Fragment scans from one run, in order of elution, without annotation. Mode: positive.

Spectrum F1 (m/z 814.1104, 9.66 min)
<pre>
479.4100:39.0
481.4247:100.0
491.4060:28.9
505.4313:30.2
519.4422:74.2
522.5234:22.0
547.4676:42.9
561.4894:66.7
575.4970:38.0
589.5186:25.3
</pre>

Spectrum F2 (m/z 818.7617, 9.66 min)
<pre>
518.4293:13.1
519.4405:54.5
520.4451:100.0
521.4476:92.7
599.5038:18.2
600.5076:68.8
601.5106:95.2
602.5231:8.6
603.5253:12.4
801.6881:56.7
</pre>

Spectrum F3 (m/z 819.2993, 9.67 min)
<pre>
518.4275:11.1
519.4402:40.9
520.4448:100.0
521.4479:99.0
599.5024:12.5
600.5062:48.1
601.5104:82.0
602.5212:8.3
603.5261:8.1
801.6880:44.9
</pre>

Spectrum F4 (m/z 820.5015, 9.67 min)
<pre>
519.4383:21.9
520.4437:58.5
521.4468:100.0
522.4505:90.2
523.4564:37.1
600.5102:22.8
601.5126:59.5
602.5109:60.0
802.6846:30.8
803.6994:23.5
</pre>

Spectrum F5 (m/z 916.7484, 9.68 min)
<pre>
491.3741:7.2
599.5040:29.0
601.5192:93.6
603.5350:40.4
605.5491:9.7
615.4984:22.4
617.5141:100.0
619.5297:41.0
881.7601:38.3
899.7708:48.0
</pre>

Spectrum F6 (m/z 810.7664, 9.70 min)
<pre>
184.0742:26.1
262.2542:8.9
264.2683:15.8
523.4740:8.0
528.5091:6.8
530.5305:10.9
537.4537:3.6
551.5032:79.3
793.6942:3.3
810.7659:100.0
</pre>

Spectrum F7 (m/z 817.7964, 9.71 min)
<pre>
517.4247:15.0
518.4282:27.8
519.4402:68.8
520.4432:100.0
521.4547:15.4
522.4592:25.5
599.5028:33.1
600.5062:86.4
602.5211:29.9
800.6833:51.7
</pre>

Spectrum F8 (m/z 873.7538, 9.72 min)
<pre>
277.2161:26.4
279.2310:3.1
575.5046:3.3
577.5175:42.7
579.5322:36.9
589.4825:50.1
591.4948:41.6
593.4521:4.4
617.5122:100.0
855.7348:5.3
</pre>

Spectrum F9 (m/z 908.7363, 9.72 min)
<pre>
575.5052:12.2
577.5201:55.3
579.5346:22.0
591.5354:27.5
603.5328:27.6
609.5031:12.7
611.4653:18.6
635.5200:20.0
891.7058:100.0
891.7519:12.0
</pre>

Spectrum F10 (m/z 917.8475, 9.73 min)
<pre>
600.5066:22.5
601.5188:16.7
602.5220:33.9
603.5347:35.4
604.5377:70.2
616.5016:27.6
617.5139:50.3
618.5175:100.0
882.7612:26.8
900.7717:63.8
</pre>

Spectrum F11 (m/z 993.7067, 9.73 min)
<pre>
195.0355:77.3
602.5315:41.1
603.5370:63.5
604.5392:86.9
617.5109:50.3
618.5172:100.0
905.7305:40.9
917.7202:52.9
975.7953:45.6
993.7098:72.3
</pre>

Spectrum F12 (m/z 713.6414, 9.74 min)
<pre>
137.0968:2.2
165.0920:5.2
177.0918:10.8
191.1443:2.5
233.1567:2.3
345.2782:2.3
401.3423:2.6
401.3810:2.3
429.3734:59.9
713.6438:100.0
</pre>

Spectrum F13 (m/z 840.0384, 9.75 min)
<pre>
551.5073:11.0
552.5145:16.2
566.4880:10.1
578.5238:27.8
579.5286:85.5
580.5292:100.0
597.4884:14.9
599.5128:15.5
822.7217:22.9
825.6933:17.3
</pre>

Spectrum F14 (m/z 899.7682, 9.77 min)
<pre>
277.2171:6.6
577.5197:2.4
593.5141:1.9
603.5327:8.5
605.5461:15.5
615.4973:27.2
617.5131:26.8
619.5287:4.9
881.7675:1.7
899.7629:100.0
</pre>

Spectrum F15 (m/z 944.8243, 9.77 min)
<pre>
195.0370:21.3
601.5176:18.5
602.5225:7.5
603.5303:22.4
617.5096:10.9
629.5444:8.8
645.5458:41.5
647.5590:18.5
927.7971:18.9
944.8198:100.0
</pre>

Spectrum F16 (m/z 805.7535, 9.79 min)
<pre>
493.4222:58.4
495.4375:55.3
507.4396:58.6
508.4423:100.0
519.4385:70.6
547.4698:92.6
548.4740:77.9
575.5005:90.4
576.5071:50.9
603.5301:59.4
</pre>

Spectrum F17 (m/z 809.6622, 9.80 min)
<pre>
59.0654:1.6
184.0746:3.1
529.3962:1.8
549.4938:2.9
553.4400:1.0
559.4693:2.5
616.5288:1.4
791.6370:1.2
805.7132:1.3
809.6630:100.0
</pre>

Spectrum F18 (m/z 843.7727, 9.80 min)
<pre>
521.4568:65.3
522.4610:100.0
544.4436:25.3
545.4564:23.1
546.4606:43.7
548.4762:37.0
598.4916:35.6
602.5223:38.3
626.5224:28.0
826.6999:64.5
</pre>

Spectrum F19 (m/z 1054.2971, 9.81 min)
<pre>
221.0851:5.8
281.0519:9.3
341.0205:4.2
355.0713:21.3
415.0357:3.4
429.0899:10.1
503.1063:8.5
577.1272:2.5
1037.2697:3.8
1054.2955:100.0
</pre>

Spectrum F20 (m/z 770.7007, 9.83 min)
<pre>
469.4264:11.1
471.4188:13.3
495.4283:14.7
496.4394:24.2
497.4362:10.4
553.5034:10.7
580.5316:17.1
581.5295:12.8
629.5403:50.8
770.6991:100.0
</pre>

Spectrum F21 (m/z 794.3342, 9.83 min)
<pre>
494.4294:26.9
495.4405:49.1
496.4442:79.7
519.4414:44.8
520.4446:83.7
547.4724:20.4
548.4755:46.4
575.5035:34.9
576.5068:100.0
604.5371:26.6
</pre>

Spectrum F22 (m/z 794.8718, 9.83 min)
<pre>
495.4367:54.8
496.4443:78.9
497.4467:70.9
520.4445:76.9
521.4469:83.4
548.4754:39.8
549.4784:49.8
576.5063:72.6
577.5092:100.0
605.5409:31.4
</pre>

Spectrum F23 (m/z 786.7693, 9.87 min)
<pre>
184.0727:27.7
264.2683:28.0
280.2617:1.2
502.4947:10.7
502.5224:1.4
530.5258:7.6
586.5863:1.1
601.5229:2.9
784.2405:1.6
786.7687:100.0
</pre>

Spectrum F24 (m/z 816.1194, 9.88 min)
<pre>
184.0720:100.0
262.2519:41.2
263.2532:24.8
265.2798:37.4
355.0655:21.6
533.5458:22.1
559.5477:27.2
587.6223:23.2
797.6573:27.0
797.6884:24.3
</pre>

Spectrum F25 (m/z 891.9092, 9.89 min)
<pre>
576.5101:42.3
577.5203:56.1
578.5216:100.0
579.5269:48.9
580.5280:31.4
592.5041:58.9
604.5355:37.0
617.5133:44.0
618.5174:94.2
874.7577:71.2
</pre>

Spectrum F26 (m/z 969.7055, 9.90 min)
<pre>
195.0369:53.4
603.5350:64.7
604.5378:100.0
623.5049:29.6
647.4968:47.5
648.5048:81.8
670.5513:24.4
934.8049:22.7
952.7449:21.6
952.8087:39.1
</pre>

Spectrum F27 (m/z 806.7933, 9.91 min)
<pre>
507.4410:37.8
509.4570:100.0
519.4418:27.8
521.4564:12.7
533.4567:34.1
535.4728:23.6
547.4723:77.1
561.4881:74.4
575.5033:38.6
589.5201:38.0
</pre>

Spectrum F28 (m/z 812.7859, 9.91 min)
<pre>
262.2544:22.1
264.2693:6.8
509.4580:6.7
530.5303:5.5
547.4730:4.3
556.5462:6.1
584.5815:4.4
612.6097:7.7
627.5302:4.4
812.7841:100.0
</pre>

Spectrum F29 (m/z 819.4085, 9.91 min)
<pre>
519.4411:73.5
520.4449:37.4
521.4575:100.0
522.4601:48.7
545.4571:38.3
547.4742:31.5
573.4900:39.5
575.5045:30.4
601.5205:64.4
602.5217:40.6
</pre>

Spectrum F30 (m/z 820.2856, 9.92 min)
<pre>
519.4418:37.6
520.4445:67.8
521.4562:64.3
522.4601:100.0
546.4611:41.1
548.4770:36.5
574.4929:38.5
576.5083:31.0
601.5201:28.3
602.5227:80.5
</pre>

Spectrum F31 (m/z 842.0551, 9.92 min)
<pre>
184.0791:20.0
262.2537:39.0
263.2563:100.0
264.2599:39.6
265.2692:35.4
505.4940:44.7
547.4943:31.0
558.5478:35.8
560.5610:35.8
839.8054:21.9
</pre>

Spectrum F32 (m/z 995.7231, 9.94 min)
<pre>
195.0369:100.0
603.5388:31.5
647.5082:47.4
648.4985:40.1
650.5225:44.4
651.5339:23.2
674.5337:31.4
698.5278:16.0
978.7559:15.8
978.8287:15.8
</pre>

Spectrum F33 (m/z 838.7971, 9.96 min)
<pre>
262.2526:13.9
264.2684:10.0
551.5050:4.1
556.5491:3.9
558.5577:5.8
579.5344:3.3
584.5809:7.0
612.6082:3.0
827.7208:2.1
838.8004:100.0
</pre>

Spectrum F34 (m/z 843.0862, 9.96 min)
<pre>
495.4407:100.0
521.4568:26.2
545.4550:35.8
547.4724:30.0
569.4507:27.6
575.5018:39.8
597.4899:34.4
599.5020:36.9
603.5352:20.2
825.6894:29.5
</pre>

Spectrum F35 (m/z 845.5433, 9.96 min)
<pre>
546.4594:11.5
547.4722:77.0
548.4760:100.0
550.4910:12.5
572.4749:13.5
574.4912:11.9
576.5069:11.9
599.5032:41.2
600.5072:70.6
828.7158:41.9
</pre>

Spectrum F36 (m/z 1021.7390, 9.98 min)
<pre>
116.9690:8.4
134.9783:2.6
195.0362:100.0
203.1790:2.3
341.0127:3.0
599.5167:7.9
700.5745:4.3
933.7331:4.9
1021.7275:70.9
</pre>

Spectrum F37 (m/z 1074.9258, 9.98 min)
<pre>
116.9683:1.4
195.0359:20.2
196.0395:2.4
264.2692:5.5
618.6190:2.3
630.6185:15.7
632.6320:2.8
648.6274:5.3
1056.9218:1.4
1074.9265:100.0
</pre>

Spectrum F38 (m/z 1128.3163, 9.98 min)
<pre>
221.0845:5.4
281.0516:7.4
295.1043:2.4
341.0181:4.7
355.0705:15.8
415.0380:2.0
429.0884:18.3
503.1069:5.3
1111.2882:3.9
1128.3168:100.0
</pre>

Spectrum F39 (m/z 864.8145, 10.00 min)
<pre>
262.2532:24.6
364.3593:1.4
495.4390:9.1
521.4552:10.0
523.4664:3.2
549.4895:9.5
577.5192:19.9
584.5740:21.6
605.5563:5.8
864.8157:100.0
</pre>

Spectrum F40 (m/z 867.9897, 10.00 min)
<pre>
262.2509:66.3
263.2654:32.4
584.5833:100.0
585.5793:34.5
586.5800:41.5
587.4734:41.5
587.5823:62.2
594.5115:69.5
850.7464:62.4
864.6945:33.6
</pre>

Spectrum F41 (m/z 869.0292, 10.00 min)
<pre>
293.2277:4.3
311.2376:7.1
521.4584:9.4
523.4717:100.0
547.4727:8.6
571.4681:5.3
595.4701:31.8
601.5192:5.3
623.5016:37.3
851.7085:19.9
</pre>

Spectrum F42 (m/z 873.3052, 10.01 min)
<pre>
573.4846:27.2
574.4892:82.7
575.4958:100.0
576.5063:45.3
577.5107:42.0
598.4892:27.7
599.4961:47.3
600.5049:31.9
601.5089:41.0
855.7373:70.5
</pre>

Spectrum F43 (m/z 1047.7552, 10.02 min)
<pre>
116.9661:4.4
116.9772:2.2
195.0361:100.0
337.2817:9.4
623.5026:5.1
649.5303:7.9
673.5061:7.1
</pre>

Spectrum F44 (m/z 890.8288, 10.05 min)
<pre>
262.2526:20.1
575.5013:20.7
577.5283:5.3
597.4819:5.4
599.5143:6.7
603.5369:29.3
610.5950:13.5
612.6075:11.2
879.7401:21.5
890.8315:100.0
</pre>

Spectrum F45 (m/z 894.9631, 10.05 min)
<pre>
547.4715:25.2
549.4875:100.0
573.4846:12.5
575.5024:32.1
577.5181:69.6
579.5323:19.3
597.4880:16.7
621.4859:32.7
623.5020:28.9
877.7277:31.0
</pre>

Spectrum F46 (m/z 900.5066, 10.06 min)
<pre>
597.4866:9.6
598.4935:19.8
599.5016:59.2
600.5056:100.0
601.5106:79.3
602.5154:90.4
603.5247:26.5
880.7484:10.9
882.7573:40.3
883.7520:18.2
</pre>

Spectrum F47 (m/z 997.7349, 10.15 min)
<pre>
116.9689:11.8
195.0376:100.0
337.2775:11.3
649.5137:38.3
649.5422:13.9
650.5366:62.6
652.5511:27.9
698.5303:14.4
937.7720:12.5
997.7208:19.4
</pre>

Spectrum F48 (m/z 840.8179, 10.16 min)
<pre>
262.2534:18.9
264.2736:3.0
392.3890:2.4
467.3727:1.9
558.5496:2.1
584.5818:9.9
612.6055:12.2
614.6265:2.6
655.5573:5.3
840.8184:100.0
</pre>

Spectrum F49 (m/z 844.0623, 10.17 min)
<pre>
184.0693:55.1
262.2619:18.8
263.2532:28.2
561.4889:41.2
573.4886:41.7
597.4944:28.4
601.5136:77.2
615.6201:43.2
825.7277:100.0
</pre>

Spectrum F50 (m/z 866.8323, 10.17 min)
<pre>
262.2524:18.8
264.2687:4.6
364.3571:0.9
392.3896:1.1
584.5734:6.5
586.5903:4.5
610.5940:2.4
612.6065:12.2
864.0659:1.3
866.8313:100.0
</pre>

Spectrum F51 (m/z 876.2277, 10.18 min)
<pre>
575.4979:22.7
576.5054:67.4
577.5096:100.0
578.5131:80.7
600.5068:25.8
601.5092:63.3
602.5134:56.9
603.5267:9.1
604.5241:8.0
858.7518:45.8
</pre>

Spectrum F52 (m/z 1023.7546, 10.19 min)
<pre>
116.9667:4.5
133.1026:2.6
168.9892:3.5
195.0357:100.0
262.2493:7.2
612.6138:6.6
613.5184:3.3
676.5245:5.8
1006.7971:4.3
1023.7468:76.7
</pre>

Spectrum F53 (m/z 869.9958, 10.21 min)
<pre>
262.2704:13.4
548.4650:12.9
575.5042:32.6
577.5268:19.9
589.4802:32.0
599.5018:100.0
613.4817:42.7
837.7509:15.9
855.7208:19.9
855.7498:23.6
</pre>

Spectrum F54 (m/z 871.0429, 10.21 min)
<pre>
285.2364:16.7
523.4743:90.6
549.4910:31.8
573.4878:100.0
573.5209:16.9
575.4973:34.7
597.4863:55.8
599.4994:86.3
625.5214:34.0
853.7219:57.7
</pre>

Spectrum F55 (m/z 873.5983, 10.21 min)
<pre>
573.4882:7.4
574.4922:12.1
575.5050:69.6
576.5081:100.0
577.5201:5.1
578.5225:7.2
599.5042:41.2
600.5087:72.6
602.5228:7.8
856.7488:41.7
</pre>

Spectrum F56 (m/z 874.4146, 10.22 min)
<pre>
574.4943:9.3
575.5049:52.7
576.5073:100.0
577.5105:15.8
578.5240:6.9
599.5034:28.2
600.5076:64.0
601.5137:10.8
856.7463:34.7
857.7538:8.9
</pre>

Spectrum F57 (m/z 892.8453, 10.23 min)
<pre>
262.2533:23.5
264.2709:0.5
392.3891:1.4
577.5120:0.8
612.6100:25.7
877.7321:2.0
890.0164:0.8
892.8499:100.0
</pre>

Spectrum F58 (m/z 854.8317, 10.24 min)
<pre>
262.2537:20.3
264.2673:2.0
378.3725:0.9
572.5823:0.5
598.5914:18.1
600.6082:1.2
612.6044:1.0
852.0888:0.6
854.8325:100.0
</pre>

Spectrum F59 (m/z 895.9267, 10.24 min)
<pre>
262.2535:29.1
263.2552:31.0
543.4778:19.8
599.5006:50.6
601.5204:31.3
613.4833:32.3
614.6187:36.7
615.4969:35.4
615.6179:26.8
881.7590:100.0
</pre>

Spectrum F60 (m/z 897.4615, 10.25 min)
<pre>
549.4979:19.4
551.5024:100.0
552.5063:30.7
599.5040:87.8
601.5181:78.5
623.5037:69.6
624.5031:23.2
879.7401:27.4
880.7476:25.7
881.7598:25.5
</pre>

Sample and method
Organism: Rattus norvegicus
Study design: Plasma from obese breast cancer survivors in a clinical weight loss study (low carbohydrate or low fat diet) was profiled by LC-MS, alongside rat plasma and mammary fat pad tissue from a parallel weight loss model.
Sample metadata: method: QTOF positive mode; material: mammary gland fat pad
Title: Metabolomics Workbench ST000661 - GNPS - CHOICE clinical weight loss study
